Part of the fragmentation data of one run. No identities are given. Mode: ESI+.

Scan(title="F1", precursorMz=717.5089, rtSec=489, mz_array=[715.509, 715.464, 714.499, 563.379, 505.336, 414.303, 389.250, 337.104, 291.218, 273.186, 244.167, 233.175, 215.152, 186.122, 175.132, 166.128, 157.123, 117.090, 108.086, 101.070, 99.079, 81.032], intensity_array=[18, 9, 9, 8, 12, 15, 8, 20, 18, 36, 19, 31, 28, 17, 40, 8, 21, 100, 8, 8, 8, 8])

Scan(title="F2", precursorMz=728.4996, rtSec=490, mz_array=[728.501, 726.526, 726.029, 725.474, 724.975, 622.424, 563.374, 448.293, 414.294, 371.241, 355.260, 313.206, 302.714, 273.183, 233.171, 215.143, 175.132, 117.090, 115.075, 99.082, 87.043, 81.031], intensity_array=[100, 10, 13, 7, 10, 3, 3, 3, 4, 3, 3, 3, 3, 3, 4, 5, 12, 12, 4, 3, 3, 3])

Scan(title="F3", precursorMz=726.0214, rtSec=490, mz_array=[726.019, 724.464, 724.398, 723.609, 723.541, 723.502, 723.391, 722.476, 621.327, 593.336, 563.388, 447.289, 430.294, 389.247, 302.207, 273.186, 244.167, 233.173, 215.144, 175.131, 157.126, 117.089], intensity_array=[70, 75, 48, 33, 15, 26, 100, 23, 27, 18, 14, 25, 17, 20, 37, 30, 17, 17, 17, 47, 19, 55])

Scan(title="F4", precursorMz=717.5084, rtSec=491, mz_array=[679.459, 621.421, 563.370, 505.344, 487.324, 447.292, 387.242, 331.206, 302.206, 291.221, 273.191, 255.154, 244.169, 233.176, 215.145, 186.126, 175.133, 157.124, 157.104, 117.090, 99.080, 81.031], intensity_array=[13, 25, 17, 24, 14, 35, 12, 17, 12, 12, 22, 11, 50, 57, 54, 54, 69, 25, 12, 100, 31, 34])

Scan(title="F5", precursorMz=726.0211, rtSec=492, mz_array=[726.024, 724.474, 724.398, 723.484, 723.400, 718.019, 679.452, 622.323, 621.327, 505.335, 447.298, 389.255, 302.208, 273.182, 233.174, 215.145, 186.124, 175.134, 157.122, 117.090, 115.076, 101.096], intensity_array=[100, 31, 34, 26, 50, 19, 22, 19, 29, 23, 43, 24, 23, 20, 32, 24, 21, 50, 22, 50, 19, 23])

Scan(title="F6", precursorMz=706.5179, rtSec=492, mz_array=[704.639, 704.563, 704.476, 703.636, 703.533, 702.961, 366.149, 365.136, 349.260, 291.213, 262.200, 251.188, 233.176, 204.154, 175.135, 166.127, 157.121, 117.091, 115.079, 108.087, 101.095, 99.081], intensity_array=[15, 18, 14, 24, 21, 29, 15, 36, 13, 21, 35, 15, 62, 51, 70, 21, 24, 100, 16, 46, 19, 20])

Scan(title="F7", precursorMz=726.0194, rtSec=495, mz_array=[726.021, 724.465, 724.400, 723.394, 621.421, 563.374, 505.331, 447.294, 389.252, 302.207, 273.186, 244.168, 233.174, 215.147, 186.126, 175.133, 157.121, 117.090, 115.075, 108.085, 101.096, 87.043], intensity_array=[100, 56, 21, 55, 19, 12, 17, 16, 16, 29, 32, 24, 43, 32, 17, 42, 18, 64, 18, 11, 16, 14])

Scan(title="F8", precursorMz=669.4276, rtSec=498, mz_array=[669.431, 667.454, 666.954, 666.458, 646.434, 449.787, 417.243, 337.101, 316.201, 311.294, 287.183, 279.256, 255.159, 239.151, 229.139, 211.027, 203.129, 200.121, 149.066, 145.094, 101.059, 87.043], intensity_array=[100, 26, 29, 5, 5, 4, 6, 5, 6, 6, 9, 4, 6, 6, 8, 7, 6, 6, 4, 5, 6, 18])

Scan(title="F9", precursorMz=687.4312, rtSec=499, mz_array=[685.483, 685.454, 684.407, 614.370, 613.360, 557.295, 484.225, 483.224, 427.158, 372.098, 371.095, 315.033, 297.025, 296.990, 269.030, 251.024, 225.042, 223.026, 207.027, 205.010, 179.033, 177.013], intensity_array=[12, 11, 8, 18, 27, 19, 9, 46, 38, 8, 19, 71, 100, 8, 10, 22, 32, 27, 8, 13, 25, 13])

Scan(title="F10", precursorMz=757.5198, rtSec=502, mz_array=[757.520, 755.542, 755.043, 747.030, 746.529, 680.468, 679.461, 563.378, 505.335, 447.286, 389.249, 365.135, 331.229, 313.201, 302.208, 273.192, 244.168, 233.176, 215.146, 175.131, 117.091, 81.030], intensity_array=[100, 14, 18, 2, 2, 1, 2, 4, 3, 2, 2, 3, 2, 1, 3, 2, 3, 2, 3, 2, 7, 2])

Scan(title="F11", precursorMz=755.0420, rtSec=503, mz_array=[755.044, 753.068, 752.569, 747.025, 746.536, 737.506, 680.462, 679.457, 621.422, 563.381, 505.334, 447.298, 389.252, 331.224, 273.186, 244.166, 233.176, 175.133, 157.120, 117.092, 99.080, 87.042], intensity_array=[100, 17, 18, 13, 11, 11, 13, 20, 24, 15, 13, 21, 19, 13, 20, 17, 13, 23, 12, 33, 11, 13])

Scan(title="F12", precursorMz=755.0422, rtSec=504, mz_array=[755.044, 752.551, 747.028, 746.531, 738.508, 737.507, 679.467, 622.422, 621.419, 563.377, 505.339, 447.285, 389.252, 331.213, 313.202, 302.208, 273.187, 244.172, 233.175, 215.144, 175.133, 117.091], intensity_array=[100, 15, 15, 13, 12, 14, 27, 11, 26, 27, 40, 22, 35, 19, 12, 16, 25, 18, 28, 16, 32, 34])

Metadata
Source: Homo sapiens
MS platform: maXis
Material: feces
Study: Danone fermentation study
